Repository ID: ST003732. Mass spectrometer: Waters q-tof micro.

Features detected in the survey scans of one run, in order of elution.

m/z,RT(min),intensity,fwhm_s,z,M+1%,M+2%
184.073,3.42,1.4e3,4,-,-,-
776.519,3.42,6.9e3,4,-,-,-
798.562,3.42,3.0e3,6,1,40,-
774.547,3.42,2.0e3,3,-,-,-
599.503,3.42,1.5e3,4,-,-,-
803.541,3.42,1.4e3,2,-,-,-
902.570,3.43,5.2e3,3,1,59,26
700.524,3.43,1.5e3,3,-,-,-
883.524,3.43,1.4e3,2,-,-,-
662.511,3.43,4.0e3,1,1,41,-
717.534,3.44,4.7e3,2,-,-,-
662.516,3.44,4.3e3,3,-,-,-
736.570,3.44,3.0e3,2,1,37,-
918.540,3.44,2.3e3,3,-,-,-
818.497,3.44,2.0e3,3,1,44,-
184.077,3.44,1.6e3,3,-,-,-
751.510,3.44,3.0e3,4,1,43,15
750.578,3.44,1.7e3,2,-,-,-
1175.705,3.44,1.5e3,3,-,-,-
844.616,3.44,1.4e3,3,-,-,-
894.520,3.45,3.5e3,2,1,45,-
688.528,3.45,2.9e3,3,1,48,26
926.573,3.45,2.3e3,3,1,54,-
824.585,3.45,1.8e3,3,1,57,-
625.517,3.45,1.8e3,4,1,25,-
731.534,3.45,1.6e3,6,-,-,-
1153.724,3.45,8.4e3,3,1,61,22
274.092,3.45,2.0e3,3,-,-,-
862.616,3.45,3.7e3,3,1,56,20
766.481,3.45,2.8e3,2,1,57,-
708.551,3.45,2.7e3,3,1,36,-
800.574,3.45,2.1e3,2,-,-,-
700.578,3.45,1.8e3,3,-,-,-
895.525,3.45,1.8e3,2,-,-,-
931.540,3.45,1.8e3,2,1,41,-
824.572,3.45,1.5e3,4,-,-,-
750.507,3.46,6.6e3,3,-,-,-
649.519,3.46,6.4e3,4,1,48,-
909.551,3.46,3.6e3,2,1,58,-
700.531,3.46,2.6e3,3,-,-,-
